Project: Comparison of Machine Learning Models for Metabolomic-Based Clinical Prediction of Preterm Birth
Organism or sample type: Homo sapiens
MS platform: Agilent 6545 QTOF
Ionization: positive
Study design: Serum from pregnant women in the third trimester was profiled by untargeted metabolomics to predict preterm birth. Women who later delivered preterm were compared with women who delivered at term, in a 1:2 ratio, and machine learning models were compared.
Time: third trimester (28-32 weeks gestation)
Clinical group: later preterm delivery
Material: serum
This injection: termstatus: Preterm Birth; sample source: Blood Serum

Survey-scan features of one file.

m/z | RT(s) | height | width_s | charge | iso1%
99.028 | 224 | 4.8e2 | 3 | - | -
102.032 | 224 | 4.8e2 | 4 | - | -
142.054 | 224 | 4.5e2 | 2 | - | -
156.138 | 224 | 4.4e2 | 3 | - | -
225.043 | 224 | 2.6e3 | 3 | - | -
200.164 | 224 | 2.6e3 | 3 | 1 | 14
464.235 | 224 | 7.5e2 | 3 | - | -
130.030 | 224 | 6.8e2 | 3 | - | -
297.093 | 224 | 5.5e2 | 5 | - | -
151.075 | 224 | 3.1e3 | 6 | 1 | 10
335.157 | 224 | 1.8e3 | 3 | 1 | 19
192.072 | 224 | 1.0e3 | 3 | - | -
365.176 | 224 | 8.0e2 | 6 | - | -
335.101 | 224 | 7.8e2 | 7 | - | -
394.232 | 225 | 1.4e3 | 8 | - | -
271.052 | 225 | 9.4e2 | 8 | - | -
168.055 | 225 | 7.8e2 | 8 | - | -
333.177 | 225 | 5.4e2 | 6 | - | -
432.241 | 225 | 4.9e2 | 12 | - | -
273.130 | 225 | 7.0e2 | 4 | - | -
249.157 | 226 | 1.2e3 | 3 | - | -
252.133 | 226 | 7.4e2 | 2 | - | -
445.241 | 226 | 6.4e2 | 5 | - | -
352.222 | 226 | 1.2e3 | 4 | - | -
245.099 | 226 | 1.1e3 | 4 | - | -
213.073 | 226 | 8.1e2 | 4 | - | -
226.111 | 226 | 5.6e2 | 12 | - | -
330.178 | 226 | 2.2e3 | 3 | 1 | 18
159.112 | 226 | 1.2e3 | 3 | - | -
239.139 | 227 | 1.8e3 | 3 | 1 | 15
319.135 | 227 | 1.8e3 | 4 | - | -
140.107 | 227 | 1.4e3 | 4 | - | -
154.086 | 227 | 7.3e2 | 4 | - | -
499.251 | 227 | 6.1e2 | 6 | - | -
343.031 | 227 | 2.5e3 | 3 | - | -
185.079 | 227 | 1.9e3 | 3 | - | -
506.245 | 227 | 7.9e2 | 5 | - | -
155.107 | 227 | 6.2e2 | 4 | - | -
764.430 | 227 | 6.0e2 | 2 | - | -
575.303 | 227 | 9.4e2 | 9 | - | -
211.144 | 227 | 5.1e2 | 4 | - | -
543.278 | 228 | 3.1e3 | 7 | 1 | 23
142.544 | 228 | 2.3e3 | 7 | - | -
446.225 | 228 | 2.2e3 | 3 | 1 | 27
453.169 | 228 | 1.4e3 | 2 | - | -
418.228 | 228 | 1.2e3 | 4 | - | -
122.031 | 228 | 8.7e2 | 5 | - | -
95.049 | 228 | 8.4e2 | 4 | - | -
390.199 | 228 | 8.3e2 | 6 | - | -
113.025 | 228 | 6.9e2 | 7 | - | -
746.392 | 228 | 5.1e2 | 3 | - | -
573.288 | 228 | 4.8e2 | 8 | - | -
469.134 | 228 | 4.5e2 | 2 | - | -
447.152 | 228 | 1.8e3 | 3 | 1 | 18
224.081 | 228 | 1.5e3 | 3 | - | -
590.322 | 228 | 1.5e3 | 9 | - | -
105.070 | 228 | 1.4e3 | 3 | - | -
259.026 | 228 | 1.2e3 | 4 | - | -
626.350 | 228 | 1.1e3 | 4 | 1 | 37
159.049 | 228 | 1.1e3 | 4 | - | -
804.433 | 228 | 1.0e3 | 3 | 1 | 41
520.261 | 228 | 8.9e2 | 5 | - | -
231.060 | 228 | 7.6e2 | 7 | - | -
686.371 | 228 | 6.0e2 | 5 | 1 | 43
215.075 | 228 | 4.9e2 | 2 | - | -
265.036 | 228 | 4.7e2 | 7 | - | -
432.209 | 228 | 2.7e3 | 2 | 1 | 20
243.054 | 228 | 2.6e3 | 7 | - | -
501.267 | 228 | 2.4e3 | 5 | 1 | 28
388.183 | 228 | 1.7e3 | 4 | - | -
168.101 | 228 | 1.3e3 | 3 | - | -
293.099 | 228 | 6.0e2 | 3 | - | -
531.277 | 228 | 5.9e2 | 6 | - | -
631.329 | 228 | 5.7e2 | 10 | - | -
492.266 | 228 | 5.3e2 | 8 | - | -
548.293 | 228 | 5.3e2 | 6 | - | -
642.345 | 228 | 5.0e2 | 8 | - | -
134.040 | 228 | 4.5e2 | 6 | - | -
556.309 | 229 | 2.3e3 | 6 | - | -
193.084 | 229 | 1.3e3 | 4 | - | -
557.304 | 229 | 7.6e2 | 6 | - | -
408.248 | 229 | 7.2e2 | 10 | - | -
410.228 | 229 | 6.5e2 | 3 | - | -
283.114 | 229 | 6.4e2 | 6 | - | -
236.089 | 229 | 5.1e2 | 5 | - | -
221.078 | 229 | 2.8e3 | 4 | 1 | 9
505.301 | 229 | 2.7e3 | 10 | 1 | 28
205.083 | 229 | 2.4e3 | 3 | - | -
728.382 | 229 | 1.5e3 | 7 | 1 | 35
344.157 | 229 | 1.1e3 | 3 | - | -
125.107 | 229 | 7.8e2 | 3 | - | -
171.113 | 229 | 1.5e3 | 3 | - | -
295.129 | 229 | 6.2e2 | 4 | - | -
251.088 | 229 | 4.6e2 | 3 | - | -
197.128 | 229 | 4.5e2 | 2 | - | -
229.104 | 230 | 3.4e3 | 4 | 1 | 10
158.154 | 230 | 1.3e3 | 3 | - | -
144.102 | 230 | 1.0e3 | 4 | - | -
174.058 | 230 | 9.3e2 | 4 | - | -
197.078 | 230 | 1.7e3 | 7 | - | -
